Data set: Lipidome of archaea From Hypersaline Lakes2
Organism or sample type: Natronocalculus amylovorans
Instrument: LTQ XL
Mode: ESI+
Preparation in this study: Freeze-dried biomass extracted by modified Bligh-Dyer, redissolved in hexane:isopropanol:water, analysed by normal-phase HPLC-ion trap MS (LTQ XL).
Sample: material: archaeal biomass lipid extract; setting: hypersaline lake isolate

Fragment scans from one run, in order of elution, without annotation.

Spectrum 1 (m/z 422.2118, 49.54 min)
x 239.045 ab 37;
x 374.958 ab 13;
x 375.858 ab 11;
x 377.036 ab 13;
x 403.103 ab 41;
x 404.325 ab 24;
x 405.064 ab 35;
x 413.170 ab 15;
x 414.711 ab 65;
x 420.116 ab 100

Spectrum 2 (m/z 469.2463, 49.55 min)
x 248.980 ab 15;
x 250.956 ab 26;
x 384.007 ab 100;
x 385.095 ab 22;
x 430.801 ab 24;
x 431.868 ab 15;
x 449.970 ab 13;
x 450.998 ab 36;
x 451.945 ab 13;
x 467.050 ab 30

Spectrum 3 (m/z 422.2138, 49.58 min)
x 86.121 ab 33;
x 239.071 ab 28;
x 276.009 ab 10;
x 363.002 ab 10;
x 376.871 ab 16;
x 387.164 ab 13;
x 402.835 ab 69;
x 403.716 ab 19;
x 404.947 ab 50;
x 420.113 ab 100

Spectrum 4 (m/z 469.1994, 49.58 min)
x 248.999 ab 17;
x 250.994 ab 19;
x 384.026 ab 100;
x 384.991 ab 21;
x 430.882 ab 25;
x 448.999 ab 18;
x 450.104 ab 16;
x 450.977 ab 34;
x 452.056 ab 17;
x 467.060 ab 18

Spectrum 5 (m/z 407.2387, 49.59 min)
x 360.233 ab 100;
x 361.199 ab 25;
x 362.152 ab 3;
x 363.126 ab 2;
x 388.007 ab 1;
x 388.867 ab 3;
x 389.897 ab 1;
x 390.934 ab 1;
x 405.197 ab 2

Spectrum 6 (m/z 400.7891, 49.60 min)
x 353.253 ab 19;
x 354.019 ab 37;
x 355.182 ab 32;
x 356.062 ab 77;
x 380.950 ab 44;
x 382.125 ab 45;
x 383.044 ab 100;
x 384.003 ab 64;
x 384.960 ab 55;
x 398.979 ab 21

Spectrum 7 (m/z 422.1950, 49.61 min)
x 239.086 ab 20;
x 363.011 ab 20;
x 374.864 ab 12;
x 376.003 ab 12;
x 387.049 ab 11;
x 402.983 ab 37;
x 404.058 ab 18;
x 404.847 ab 53;
x 406.008 ab 12;
x 420.050 ab 100

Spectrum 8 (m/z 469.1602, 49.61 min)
x 248.987 ab 16;
x 251.000 ab 24;
x 383.973 ab 100;
x 385.020 ab 17;
x 430.874 ab 31;
x 432.027 ab 16;
x 448.895 ab 18;
x 449.981 ab 14;
x 451.033 ab 36;
x 466.993 ab 33

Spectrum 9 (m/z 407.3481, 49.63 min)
x 360.209 ab 100;
x 361.153 ab 23;
x 362.177 ab 4;
x 363.189 ab 2;
x 388.177 ab 1;
x 388.973 ab 3;
x 389.995 ab 2;
x 391.052 ab 3;
x 405.264 ab 3

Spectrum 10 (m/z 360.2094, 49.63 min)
x 194.025 ab 22;
x 257.857 ab 30;
x 292.910 ab 29;
x 326.156 ab 100;
x 341.068 ab 67;
x 343.015 ab 51;
x 343.864 ab 53

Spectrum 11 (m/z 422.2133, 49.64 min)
x 239.037 ab 21;
x 363.155 ab 11;
x 375.965 ab 9;
x 402.965 ab 26;
x 403.999 ab 11;
x 405.083 ab 31;
x 412.712 ab 9;
x 414.678 ab 100;
x 420.032 ab 64;
x 422.210 ab 70

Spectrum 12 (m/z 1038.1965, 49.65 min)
x 208.011 ab 22;
x 305.891 ab 46;
x 435.190 ab 100;
x 436.182 ab 17;
x 628.909 ab 19;
x 826.033 ab 23;
x 909.087 ab 21;
x 910.022 ab 15;
x 1020.075 ab 34;
x 1021.175 ab 16

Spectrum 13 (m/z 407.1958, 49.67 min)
x 360.084 ab 100;
x 361.091 ab 29;
x 362.162 ab 4;
x 363.089 ab 1;
x 370.053 ab 1;
x 388.015 ab 2;
x 388.879 ab 4;
x 391.123 ab 2

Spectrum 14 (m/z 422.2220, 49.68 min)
x 239.167 ab 17;
x 360.874 ab 8;
x 363.152 ab 13;
x 374.807 ab 9;
x 376.176 ab 10;
x 402.811 ab 24;
x 403.954 ab 20;
x 405.043 ab 29;
x 414.693 ab 100;
x 420.045 ab 59

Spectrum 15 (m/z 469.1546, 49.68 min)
x 251.013 ab 21;
x 383.992 ab 100;
x 385.111 ab 17;
x 430.884 ab 20;
x 431.850 ab 11;
x 432.833 ab 11;
x 448.931 ab 12;
x 450.960 ab 36;
x 452.049 ab 14;
x 467.095 ab 16

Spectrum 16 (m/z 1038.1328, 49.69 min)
x 208.071 ab 23;
x 287.887 ab 16;
x 305.874 ab 45;
x 435.097 ab 100;
x 436.216 ab 23;
x 628.911 ab 21;
x 826.274 ab 16;
x 909.006 ab 18;
x 1020.008 ab 25;
x 1021.210 ab 15

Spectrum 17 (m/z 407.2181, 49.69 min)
x 360.140 ab 100;
x 361.203 ab 29;
x 362.246 ab 3;
x 370.025 ab 1;
x 387.069 ab 1;
x 388.058 ab 1;
x 388.972 ab 3;
x 390.066 ab 1;
x 391.035 ab 3;
x 405.230 ab 3

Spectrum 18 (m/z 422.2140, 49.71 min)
x 86.081 ab 17;
x 239.143 ab 17;
x 376.135 ab 12;
x 402.976 ab 24;
x 403.948 ab 19;
x 404.880 ab 34;
x 406.129 ab 14;
x 414.493 ab 100;
x 415.214 ab 16;
x 420.048 ab 53

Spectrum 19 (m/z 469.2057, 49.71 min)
x 249.047 ab 13;
x 250.982 ab 19;
x 383.993 ab 100;
x 385.134 ab 20;
x 430.789 ab 21;
x 431.839 ab 14;
x 433.028 ab 14;
x 448.996 ab 15;
x 451.084 ab 35;
x 466.970 ab 24

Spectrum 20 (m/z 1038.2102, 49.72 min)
x 208.076 ab 22;
x 288.003 ab 19;
x 305.917 ab 44;
x 435.096 ab 100;
x 436.272 ab 22;
x 628.866 ab 21;
x 826.111 ab 21;
x 909.062 ab 24;
x 1020.002 ab 39;
x 1021.209 ab 17

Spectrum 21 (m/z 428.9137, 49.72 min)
x 234.925 ab 34;
x 336.128 ab 12;
x 338.201 ab 13;
x 356.058 ab 11;
x 382.015 ab 19;
x 383.925 ab 100;
x 384.970 ab 16;
x 408.886 ab 11;
x 411.224 ab 22;
x 411.965 ab 25

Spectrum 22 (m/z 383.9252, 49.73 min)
x 336.224 ab 16;
x 338.177 ab 100;
x 339.205 ab 12

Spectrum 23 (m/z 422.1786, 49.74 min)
x 86.099 ab 14;
x 239.061 ab 18;
x 375.029 ab 8;
x 384.820 ab 13;
x 403.007 ab 17;
x 404.013 ab 13;
x 405.136 ab 28;
x 406.122 ab 9;
x 414.710 ab 100;
x 420.038 ab 64

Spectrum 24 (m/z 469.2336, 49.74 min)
x 248.990 ab 18;
x 251.069 ab 22;
x 384.120 ab 100;
x 385.062 ab 20;
x 430.833 ab 20;
x 448.960 ab 12;
x 451.067 ab 41;
x 451.947 ab 14;
x 453.017 ab 15;
x 467.025 ab 21

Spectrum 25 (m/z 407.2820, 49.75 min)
x 360.144 ab 100;
x 361.118 ab 25;
x 362.209 ab 4;
x 363.103 ab 2;
x 370.333 ab 1;
x 388.478 ab 3;
x 389.186 ab 2;
x 390.032 ab 1;
x 391.086 ab 3

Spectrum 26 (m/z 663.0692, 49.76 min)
x 551.058 ab 16;
x 552.123 ab 3;
x 607.083 ab 100;
x 608.117 ab 16

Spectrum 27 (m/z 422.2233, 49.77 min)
x 86.060 ab 36;
x 239.132 ab 38;
x 376.220 ab 20;
x 385.033 ab 19;
x 402.890 ab 48;
x 404.002 ab 25;
x 405.067 ab 68;
x 406.266 ab 25;
x 415.210 ab 43;
x 420.072 ab 100

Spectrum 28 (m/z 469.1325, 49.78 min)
x 248.980 ab 10;
x 251.039 ab 16;
x 384.012 ab 100;
x 385.082 ab 13;
x 430.806 ab 24;
x 432.025 ab 11;
x 448.978 ab 14;
x 449.947 ab 13;
x 451.003 ab 39;
x 467.033 ab 18

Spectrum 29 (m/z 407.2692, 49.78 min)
x 360.151 ab 100;
x 361.119 ab 23;
x 362.218 ab 3;
x 363.241 ab 1;
x 370.065 ab 1;
x 388.204 ab 1;
x 388.958 ab 3;
x 390.124 ab 1;
x 391.056 ab 1

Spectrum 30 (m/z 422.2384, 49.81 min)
x 86.090 ab 11;
x 239.097 ab 14;
x 363.145 ab 9;
x 402.915 ab 19;
x 403.924 ab 9;
x 405.005 ab 25;
x 406.025 ab 10;
x 414.477 ab 100;
x 415.204 ab 27;
x 420.024 ab 57

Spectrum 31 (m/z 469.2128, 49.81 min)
x 248.969 ab 17;
x 250.948 ab 20;
x 384.006 ab 100;
x 385.081 ab 20;
x 430.885 ab 19;
x 432.861 ab 13;
x 448.982 ab 14;
x 450.067 ab 15;
x 451.023 ab 33;
x 467.040 ab 23

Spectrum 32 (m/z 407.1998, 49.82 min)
x 360.152 ab 100;
x 361.129 ab 25;
x 362.212 ab 4;
x 363.196 ab 1;
x 371.000 ab 1;
x 388.890 ab 3;
x 389.986 ab 1;
x 391.001 ab 2

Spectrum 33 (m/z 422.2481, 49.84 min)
x 239.129 ab 15;
x 361.988 ab 4;
x 363.013 ab 8;
x 376.841 ab 11;
x 386.850 ab 6;
x 403.052 ab 15;
x 404.255 ab 9;
x 404.957 ab 28;
x 414.653 ab 100;
x 420.034 ab 48

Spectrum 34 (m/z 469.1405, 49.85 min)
x 248.936 ab 12;
x 251.002 ab 21;
x 384.062 ab 100;
x 385.157 ab 19;
x 430.897 ab 33;
x 431.857 ab 12;
x 449.204 ab 21;
x 450.416 ab 21;
x 451.042 ab 34;
x 467.122 ab 21

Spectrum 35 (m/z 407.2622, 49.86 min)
x 360.193 ab 100;
x 361.214 ab 27;
x 362.191 ab 3;
x 363.182 ab 1;
x 371.098 ab 1;
x 388.175 ab 1;
x 388.957 ab 3;
x 391.038 ab 1;
x 405.034 ab 2

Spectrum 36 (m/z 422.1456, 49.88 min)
x 86.115 ab 26;
x 238.917 ab 28;
x 363.080 ab 16;
x 376.088 ab 16;
x 402.963 ab 60;
x 404.058 ab 23;
x 404.977 ab 68;
x 406.087 ab 26;
x 415.260 ab 38;
x 420.004 ab 100

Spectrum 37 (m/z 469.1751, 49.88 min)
x 248.903 ab 14;
x 250.974 ab 20;
x 384.038 ab 100;
x 385.214 ab 19;
x 422.048 ab 12;
x 430.939 ab 21;
x 432.845 ab 12;
x 448.939 ab 15;
x 451.000 ab 38;
x 467.040 ab 25

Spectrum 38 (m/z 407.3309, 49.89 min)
x 239.089 ab 1;
x 360.126 ab 100;
x 361.153 ab 28;
x 362.173 ab 4;
x 363.207 ab 1;
x 388.940 ab 4;
x 389.964 ab 1;
x 390.966 ab 2;
x 405.065 ab 2

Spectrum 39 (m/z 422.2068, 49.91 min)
x 239.123 ab 36;
x 363.080 ab 14;
x 374.830 ab 24;
x 376.164 ab 14;
x 403.101 ab 52;
x 404.132 ab 30;
x 404.988 ab 76;
x 405.907 ab 30;
x 415.172 ab 26;
x 420.014 ab 100

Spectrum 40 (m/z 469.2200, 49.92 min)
x 248.960 ab 14;
x 250.977 ab 19;
x 384.042 ab 100;
x 385.137 ab 16;
x 422.088 ab 14;
x 430.842 ab 20;
x 448.860 ab 15;
x 451.066 ab 34;
x 452.041 ab 12;
x 466.955 ab 21

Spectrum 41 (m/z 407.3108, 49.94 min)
x 360.211 ab 100;
x 361.213 ab 27;
x 362.127 ab 3;
x 388.136 ab 1;
x 388.943 ab 3;
x 389.973 ab 1;
x 391.088 ab 2;
x 405.113 ab 2

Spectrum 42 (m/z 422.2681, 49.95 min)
x 86.117 ab 24;
x 239.205 ab 22;
x 374.714 ab 19;
x 376.316 ab 16;
x 402.971 ab 38;
x 404.140 ab 28;
x 405.050 ab 35;
x 414.498 ab 100;
x 415.187 ab 39;
x 420.069 ab 88

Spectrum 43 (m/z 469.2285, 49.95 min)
x 248.949 ab 15;
x 251.029 ab 31;
x 384.082 ab 100;
x 385.074 ab 21;
x 422.017 ab 15;
x 430.774 ab 22;
x 448.838 ab 18;
x 451.014 ab 37;
x 452.020 ab 20;
x 466.964 ab 27

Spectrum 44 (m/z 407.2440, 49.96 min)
x 360.126 ab 100;
x 361.197 ab 26;
x 362.215 ab 3;
x 363.088 ab 1;
x 387.033 ab 1;
x 388.109 ab 1;
x 389.002 ab 2;
x 389.846 ab 1;
x 390.985 ab 1;
x 405.093 ab 2

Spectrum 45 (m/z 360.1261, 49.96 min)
x 223.914 ab 15;
x 295.050 ab 46;
x 300.848 ab 16;
x 315.061 ab 24;
x 318.908 ab 35;
x 341.753 ab 62;
x 342.674 ab 100

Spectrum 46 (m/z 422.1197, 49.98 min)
x 86.115 ab 14;
x 239.003 ab 39;
x 362.924 ab 17;
x 376.130 ab 18;
x 384.896 ab 22;
x 387.129 ab 14;
x 403.074 ab 58;
x 403.957 ab 14;
x 404.932 ab 42;
x 420.125 ab 100

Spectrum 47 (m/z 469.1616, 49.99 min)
x 248.963 ab 13;
x 250.926 ab 22;
x 384.028 ab 100;
x 385.117 ab 16;
x 430.861 ab 25;
x 431.890 ab 11;
x 448.985 ab 15;
x 450.160 ab 10;
x 451.077 ab 35;
x 467.083 ab 19

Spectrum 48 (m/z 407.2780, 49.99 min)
x 360.213 ab 100;
x 361.191 ab 25;
x 362.194 ab 4;
x 363.119 ab 1;
x 387.913 ab 1;
x 388.865 ab 4;
x 389.977 ab 1;
x 391.103 ab 2

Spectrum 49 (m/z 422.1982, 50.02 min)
x 239.139 ab 37;
x 361.005 ab 16;
x 362.969 ab 10;
x 374.712 ab 14;
x 385.005 ab 11;
x 403.015 ab 51;
x 404.436 ab 40;
x 405.247 ab 23;
x 405.996 ab 9;
x 420.030 ab 100

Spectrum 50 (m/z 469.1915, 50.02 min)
x 249.033 ab 26;
x 250.777 ab 23;
x 384.103 ab 100;
x 385.060 ab 24;
x 422.129 ab 15;
x 430.889 ab 22;
x 432.900 ab 14;
x 448.949 ab 18;
x 451.002 ab 44;
x 466.990 ab 20

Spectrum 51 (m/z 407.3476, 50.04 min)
x 360.149 ab 100;
x 361.160 ab 26;
x 362.166 ab 5;
x 388.268 ab 1;
x 388.914 ab 4;
x 389.985 ab 1;
x 391.119 ab 3

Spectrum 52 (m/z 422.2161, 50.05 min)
x 86.070 ab 39;
x 239.088 ab 24;
x 376.116 ab 15;
x 377.088 ab 12;
x 386.854 ab 13;
x 403.052 ab 56;
x 403.918 ab 16;
x 404.855 ab 36;
x 405.803 ab 13;
x 420.105 ab 100

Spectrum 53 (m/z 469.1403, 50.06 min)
x 248.925 ab 15;
x 251.018 ab 16;
x 383.931 ab 100;
x 384.988 ab 21;
x 422.076 ab 16;
x 430.908 ab 32;
x 448.908 ab 16;
x 450.139 ab 15;
x 451.083 ab 40;
x 467.154 ab 25

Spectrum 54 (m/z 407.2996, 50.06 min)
x 360.117 ab 100;
x 361.141 ab 27;
x 362.226 ab 4;
x 363.015 ab 1;
x 370.085 ab 1;
x 387.969 ab 1;
x 388.958 ab 3;
x 390.047 ab 1;
x 391.021 ab 2;
x 404.984 ab 2

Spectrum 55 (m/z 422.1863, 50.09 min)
x 239.072 ab 19;
x 374.998 ab 15;
x 376.086 ab 15;
x 377.077 ab 15;
x 402.149 ab 13;
x 403.068 ab 26;
x 404.054 ab 27;
x 405.040 ab 33;
x 406.062 ab 14;
x 420.060 ab 100

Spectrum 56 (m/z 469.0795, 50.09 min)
x 384.021 ab 100;
x 385.067 ab 20;
x 430.805 ab 28;
x 431.863 ab 15;
x 432.935 ab 17;
x 448.948 ab 18;
x 450.118 ab 18;
x 451.082 ab 36;
x 452.003 ab 15;
x 467.038 ab 23

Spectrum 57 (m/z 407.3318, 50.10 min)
x 360.133 ab 100;
x 361.151 ab 27;
x 362.171 ab 4;
x 363.172 ab 1;
x 371.060 ab 1;
x 387.938 ab 1;
x 388.919 ab 3;
x 390.882 ab 2;
x 405.096 ab 2

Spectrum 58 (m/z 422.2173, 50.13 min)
x 239.025 ab 25;
x 361.010 ab 16;
x 374.970 ab 26;
x 376.191 ab 15;
x 402.788 ab 69;
x 404.188 ab 52;
x 405.009 ab 47;
x 414.509 ab 83;
x 415.168 ab 29;
x 420.032 ab 100

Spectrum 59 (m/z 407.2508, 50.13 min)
x 239.060 ab 1;
x 360.161 ab 100;
x 361.116 ab 28;
x 362.163 ab 3;
x 363.053 ab 2;
x 371.164 ab 1;
x 387.889 ab 1;
x 388.939 ab 4;
x 390.913 ab 2;
x 405.182 ab 2

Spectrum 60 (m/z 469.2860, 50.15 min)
x 249.073 ab 15;
x 250.929 ab 23;
x 384.010 ab 100;
x 385.067 ab 24;
x 430.851 ab 21;
x 431.786 ab 14;
x 432.995 ab 13;
x 449.978 ab 14;
x 451.065 ab 40;
x 466.972 ab 26
